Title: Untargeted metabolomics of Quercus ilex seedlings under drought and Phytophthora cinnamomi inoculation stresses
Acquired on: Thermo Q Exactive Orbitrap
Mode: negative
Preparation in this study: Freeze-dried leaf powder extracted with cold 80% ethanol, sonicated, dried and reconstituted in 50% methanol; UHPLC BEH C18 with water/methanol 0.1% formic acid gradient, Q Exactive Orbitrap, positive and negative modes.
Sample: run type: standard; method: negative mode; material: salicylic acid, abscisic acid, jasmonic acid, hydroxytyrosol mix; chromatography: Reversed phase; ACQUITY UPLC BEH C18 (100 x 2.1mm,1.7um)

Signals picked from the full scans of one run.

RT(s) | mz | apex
20 | 104.9537 | 2.2e5
20 | 129.0556 | 2.2e5
20 | 237.9299 | 1.6e5
20 | 257.8188 | 1.2e5
20 | 296.8191 | 8.2e4
20 | 191.0558 | 8.2e4
21 | 294.8706 | 6.3e5
21 | 113.5553 | 5.5e5
21 | 289.8686 | 1.2e5
21 | 162.0486 | 7.9e4
22 | 89.0243 | 1.1e6
22 | 237.8972 | 8.5e5
22 | 96.9728 | 5.2e5
22 | 146.9231 | 3.3e5
22 | 187.9415 | 2.7e5
22 | 305.8844 | 2.4e5
22 | 102.9334 | 1.8e5
22 | 362.8748 | 1.8e5
22 | 299.9184 | 1.8e5
22 | 311.8509 | 1.3e5
22 | 193.9075 | 1.0e5
23 | 310.9150 | 9.7e5
23 | 332.8963 | 5.6e5
23 | 197.8076 | 5.2e5
23 | 205.8393 | 4.6e5
23 | 360.8979 | 4.4e5
23 | 207.8364 | 4.1e5
23 | 134.8944 | 4.0e5
23 | 273.8268 | 3.0e5
23 | 362.8873 | 2.1e5
23 | 163.8971 | 1.7e5
23 | 187.8732 | 9.4e4
24 | 258.9437 | 1.1e6
24 | 262.9208 | 1.0e6
24 | 230.9488 | 1.0e6
24 | 134.9878 | 8.4e5
24 | 329.8656 | 7.5e5
24 | 168.9487 | 7.5e5
24 | 173.9259 | 6.1e5
24 | 282.9203 | 5.9e5
24 | 241.9132 | 5.3e5
24 | 296.9469 | 4.2e5
24 | 215.8680 | 3.8e5
24 | 129.9361 | 3.8e5
24 | 267.9100 | 3.6e5
24 | 162.8389 | 3.2e5
24 | 160.8417 | 3.2e5
24 | 250.9073 | 3.1e5
24 | 170.8331 | 2.8e5
24 | 198.9407 | 2.4e5
24 | 217.8653 | 2.3e5
24 | 286.9090 | 1.4e5
24 | 270.8977 | 9.5e5
24 | 258.9153 | 9.1e5
24 | 102.9486 | 6.2e5
24 | 164.9442 | 4.9e5
24 | 188.9329 | 4.5e5
24 | 372.9015 | 4.0e5
24 | 182.8964 | 4.0e5
24 | 136.9095 | 3.7e5
24 | 180.9220 | 3.5e5
24 | 230.9556 | 3.1e5
24 | 388.8742 | 3.0e5
24 | 232.9313 | 2.7e5
24 | 330.8730 | 2.5e5
24 | 322.8697 | 2.0e5
24 | 123.9463 | 1.9e5
24 | 375.8423 | 8.4e4
25 | 365.8852 | 8.2e5
25 | 210.8837 | 8.0e5
25 | 248.9090 | 7.7e5
25 | 340.8855 | 6.8e5
25 | 294.9143 | 5.8e5
25 | 212.8815 | 5.4e5
25 | 201.9321 | 3.8e5
25 | 316.8962 | 2.2e5
26 | 294.9531 | 5.0e5
26 | 176.9227 | 2.0e5
27 | 270.9000 | 9.5e5
27 | 238.9313 | 9.5e5
27 | 406.8747 | 9.3e5
27 | 326.9027 | 9.0e5
27 | 196.9465 | 8.5e5
27 | 303.9129 | 6.2e5
27 | 84.9906 | 4.7e5
27 | 433.8744 | 3.5e5
27 | 266.9319 | 3.4e5
27 | 308.9156 | 3.3e5
27 | 280.9079 | 2.9e5
27 | 91.4601 | 2.6e5
27 | 130.9572 | 2.4e5
27 | 387.8731 | 1.4e5
27 | 324.9174 | 1.2e5
28 | 104.9537 | 8.5e5
28 | 186.9386 | 5.9e5
28 | 316.9055 | 5.8e5
28 | 214.9337 | 4.9e5
28 | 334.9105 | 4.2e5
28 | 184.9156 | 3.8e5
28 | 377.8662 | 3.5e5
28 | 328.9030 | 2.3e5
28 | 146.9462 | 2.2e5
28 | 186.9292 | 2.0e5
29 | 352.9027 | 9.1e5
29 | 218.9631 | 7.4e5
29 | 197.9630 | 6.4e5
29 | 306.8974 | 4.8e5
29 | 170.9445 | 4.6e5
29 | 306.9371 | 4.4e5
29 | 244.8971 | 4.0e5
29 | 375.8774 | 3.3e5
29 | 310.9015 | 2.7e5
29 | 332.8689 | 2.3e5
29 | 266.9046 | 2.0e5
29 | 278.9300 | 1.3e5
29 | 174.9467 | 9.6e5
29 | 248.9184 | 8.5e5
29 | 353.8954 | 3.9e5
29 | 341.8567 | 3.5e5
29 | 181.0716 | 3.1e5
29 | 257.9133 | 2.7e5
29 | 99.9255 | 2.0e5
29 | 387.8617 | 1.8e5
29 | 325.8614 | 1.7e5
29 | 238.9117 | 1.4e5
29 | 202.9131 | 1.4e5
29 | 283.9125 | 1.3e5
29 | 250.9155 | 1.3e5
29 | 102.9328 | 1.1e5
29 | 103.0148 | 1.1e5
30 | 139.9800 | 8.0e5
30 | 195.8106 | 7.4e5
30 | 159.9389 | 7.4e5
30 | 218.0133 | 6.3e5
30 | 222.9844 | 6.2e5
30 | 122.9657 | 5.5e5
30 | 177.0188 | 4.9e5
30 | 210.9891 | 4.6e5
30 | 194.9895 | 4.4e5
30 | 208.9638 | 3.4e5
30 | 176.0224 | 3.4e5
30 | 238.9965 | 3.3e5
30 | 191.0176 | 3.0e5
30 | 153.8684 | 2.7e5
30 | 199.9467 | 2.5e5
30 | 94.9806 | 2.4e5
30 | 161.9354 | 2.4e5
30 | 228.9504 | 2.4e5
30 | 301.9196 | 1.8e5
30 | 195.9034 | 1.8e5
30 | 242.9244 | 1.7e5
30 | 240.9022 | 1.6e5
30 | 221.9880 | 1.6e5
30 | 181.9470 | 1.6e5
30 | 155.8654 | 1.5e5
30 | 245.8684 | 1.3e5
30 | 136.9095 | 1.3e5
30 | 223.9429 | 1.3e5
30 | 149.0241 | 1.1e5
30 | 129.9362 | 9.4e4
30 | 162.9336 | 8.3e4
30 | 145.9234 | 8.2e4
30 | 83.0249 | 7.6e4
31 | 144.9232 | 6.9e5
31 | 251.9379 | 5.9e5
31 | 98.9737 | 5.6e5
31 | 191.0559 | 3.1e5
31 | 101.9335 | 2.6e5
31 | 204.9361 | 2.6e5
31 | 204.9419 | 2.6e5
31 | 220.9426 | 2.1e5
31 | 179.0348 | 1.9e5
31 | 250.9414 | 1.5e5
31 | 148.9186 | 1.4e5
31 | 273.8637 | 1.4e5
31 | 119.0346 | 1.3e5
31 | 203.9457 | 1.2e5
31 | 256.9453 | 1.0e5
31 | 158.9408 | 1.0e5
31 | 237.9073 | 1.0e5
31 | 365.8273 | 9.7e4
32 | 352.8530 | 4.2e5
32 | 133.0140 | 3.4e5
32 | 115.9202 | 3.3e5
32 | 246.9391 | 2.5e5
32 | 227.8941 | 2.1e5
32 | 99.0087 | 2.0e5
32 | 254.9756 | 1.4e5
32 | 103.0037 | 1.4e5
32 | 191.9318 | 1.2e5
32 | 168.9892 | 9.4e4
33 | 137.0242 | 7.3e5
33 | 184.9935 | 3.3e5
33 | 136.8914 | 1.2e5
33 | 146.9610 | 8.7e4
33 | 144.9429 | 8.4e4
33 | 193.9516 | 7.5e4
33 | 112.4228 | 2.9e5
33 | 309.9006 | 2.0e5
33 | 224.9981 | 1.8e5
33 | 252.9929 | 1.7e5
33 | 103.0398 | 1.7e5
33 | 145.0504 | 1.6e5
33 | 241.9135 | 1.3e5
33 | 280.9254 | 1.3e5
33 | 113.5585 | 1.3e5
33 | 136.8943 | 1.1e5
33 | 118.9925 | 8.9e4
33 | 187.9415 | 8.4e4
33 | 268.8772 | 7.9e4
34 | 114.9338 | 7.5e5
34 | 130.9440 | 4.1e5
34 | 96.9657 | 3.4e5
34 | 200.8900 | 2.4e5
34 | 134.9432 | 2.3e5
34 | 164.9269 | 1.9e5
34 | 222.9153 | 1.8e5
34 | 189.9313 | 1.6e5
34 | 188.9074 | 1.5e5
34 | 102.9334 | 1.2e5
34 | 233.1544 | 1.1e5
34 | 156.9001 | 1.0e5
34 | 305.8845 | 1.0e5
34 | 304.8743 | 1.0e5
34 | 284.8420 | 9.9e4
34 | 252.9043 | 8.3e4
35 | 132.9461 | 6.0e5
35 | 118.9265 | 4.4e5
35 | 274.8869 | 2.6e5
35 | 96.5189 | 1.5e5
35 | 264.9095 | 1.0e5
35 | 112.9999 | 9.5e4
35 | 188.8658 | 8.8e4
35 | 404.8740 | 8.2e4
35 | 250.8657 | 7.6e4
36 | 292.9231 | 9.4e5
36 | 336.8867 | 7.0e5
36 | 316.8528 | 4.0e5
36 | 237.8972 | 3.8e5
36 | 236.8869 | 3.1e5
36 | 154.9047 | 2.8e5
36 | 278.8983 | 2.4e5
36 | 227.9126 | 2.0e5
36 | 115.0396 | 1.8e5
36 | 96.5202 | 1.6e5
36 | 205.9018 | 1.3e5
36 | 330.8699 | 1.0e5
36 | 110.9853 | 1.0e5
36 | 335.8738 | 9.7e4
36 | 318.8530 | 9.3e4
36 | 184.9568 | 9.2e4
36 | 298.8667 | 8.2e4
36 | 379.8218 | 7.8e4
37 | 293.8632 | 1.1e6
37 | 294.8706 | 8.1e5
37 | 412.8816 | 4.7e5
37 | 198.8945 | 4.6e5
37 | 345.8342 | 4.4e5
37 | 179.9360 | 3.7e5
37 | 346.8420 | 2.9e5
37 | 443.8114 | 2.8e5
37 | 465.7932 | 2.7e5
37 | 434.8638 | 2.6e5
37 | 296.8710 | 2.4e5
37 | 441.8221 | 2.4e5
37 | 247.8482 | 1.8e5
37 | 413.8216 | 1.7e5
37 | 299.8502 | 1.7e5
37 | 278.8548 | 1.7e5
37 | 233.8599 | 1.6e5
37 | 367.8159 | 1.6e5
37 | 292.8743 | 1.4e5
37 | 463.8041 | 1.4e5
37 | 334.8506 | 1.3e5
37 | 218.9323 | 1.2e5
37 | 158.9251 | 1.1e5
37 | 381.8106 | 1.1e5
37 | 368.8238 | 1.0e5
37 | 283.8343 | 9.8e4
37 | 311.8509 | 9.2e4
37 | 398.8573 | 8.6e4
37 | 346.8858 | 8.5e4
37 | 306.8972 | 8.2e4
37 | 305.8159 | 8.0e4
38 | 315.8447 | 6.2e5
38 | 170.9411 | 5.0e5
38 | 358.8189 | 3.5e5
38 | 389.8508 | 3.2e5
38 | 202.9068 | 2.3e5
38 | 284.8682 | 2.1e5
38 | 391.8400 | 2.0e5
38 | 203.9058 | 1.9e5
38 | 343.8452 | 1.6e5
38 | 410.7902 | 1.5e5
38 | 383.8321 | 1.4e5
38 | 243.8958 | 1.1e5
38 | 341.8163 | 9.0e4
38 | 248.8652 | 8.4e4
38 | 239.8963 | 4.8e5
39 | 112.4164 | 6.8e5
39 | 233.9303 | 5.9e5
39 | 247.9230 | 2.5e5
39 | 340.8763 | 1.5e5
40 | 303.9130 | 9.2e5
40 | 507.8745 | 8.8e5
40 | 478.9217 | 8.3e5
40 | 394.8895 | 7.5e5
40 | 425.9086 | 7.4e5
40 | 266.9234 | 7.0e5
40 | 575.8620 | 7.0e5
40 | 91.4600 | 5.7e5
40 | 547.8669 | 4.8e5
40 | 520.9090 | 4.6e5
40 | 112.4116 | 4.4e5
40 | 353.8954 | 4.0e5
40 | 112.4257 | 4.0e5
40 | 326.9025 | 3.6e5
40 | 166.9933 | 2.8e5
40 | 163.9411 | 2.7e5
40 | 101.9409 | 2.1e5
41 | 402.8975 | 7.9e5
41 | 371.9002 | 7.0e5
41 | 264.9338 | 7.0e5
41 | 113.5473 | 6.8e5
41 | 324.9546 | 6.6e5
41 | 112.4271 | 6.6e5
41 | 643.8496 | 4.8e5
41 | 538.8723 | 4.8e5
41 | 113.5705 | 4.3e5
41 | 410.9340 | 3.8e5
41 | 396.8903 | 3.5e5
41 | 351.8424 | 3.3e5
41 | 378.9175 | 3.3e5
41 | 334.9107 | 3.2e5
41 | 368.9183 | 3.2e5
41 | 228.6035 | 2.9e5
41 | 310.8870 | 2.7e5
42 | 429.8585 | 4.1e5
42 | 272.8894 | 4.1e5
42 | 309.9005 | 3.7e5
42 | 289.9337 | 2.3e5
42 | 208.9165 | 2.2e5
42 | 361.8502 | 1.7e5
42 | 112.9574 | 6.5e5
42 | 113.0047 | 3.6e5
43 | 112.9467 | 7.1e5
43 | 210.8837 | 3.4e5
43 | 179.0558 | 2.3e5
44 | 410.7904 | 1.4e5
45 | 185.0451 | 4.8e5
45 | 236.9296 | 3.3e5
45 | 242.8929 | 1.6e5
45 | 98.0246 | 1.4e5
46 | 96.5195 | 1.6e5
46 | 292.8746 | 1.3e5
46 | 191.9318 | 8.4e4
46 | 160.9759 | 7.9e4
46 | 391.8400 | 1.9e5
46 | 237.9300 | 1.5e5
46 | 169.0504 | 1.2e5
46 | 456.8458 | 1.1e5
46 | 247.8478 | 1.1e5
46 | 349.8236 | 8.8e4
46 | 103.9202 | 8.2e4
47 | 75.0086 | 5.8e5
47 | 465.7931 | 1.9e5
47 | 367.8160 | 1.6e5
47 | 256.9547 | 1.2e5
47 | 183.8862 | 9.6e4
47 | 356.8305 | 9.1e4
47 | 240.9027 | 8.4e4
49 | 102.9333 | 1.1e5
49 | 398.8573 | 8.3e4
49 | 342.8735 | 8.0e4
50 | 307.8555 | 2.5e5
50 | 97.9736 | 1.5e5
50 | 128.0352 | 1.4e5
50 | 110.9854 | 7.6e4
51 | 96.9707 | 9.7e5
51 | 98.9557 | 2.1e5
51 | 123.9463 | 1.4e5
51 | 188.8658 | 1.2e5
51 | 224.9123 | 9.3e4
51 | 414.8296 | 8.8e4
51 | 165.0189 | 7.9e4
51 | 110.9757 | 3.1e5
51 | 214.9337 | 8.6e4
51 | 371.8494 | 8.5e4
52 | 112.4196 | 6.2e5
52 | 317.9160 | 3.2e5
52 | 257.9052 | 2.0e5
52 | 371.8765 | 1.7e5
52 | 289.9155 | 1.5e5
52 | 325.8711 | 1.3e5
52 | 211.8999 | 1.2e5
52 | 255.8894 | 8.9e4
52 | 172.9574 | 8.8e4
53 | 221.9284 | 9.9e5
53 | 273.9000 | 9.0e5
53 | 227.8940 | 2.5e5
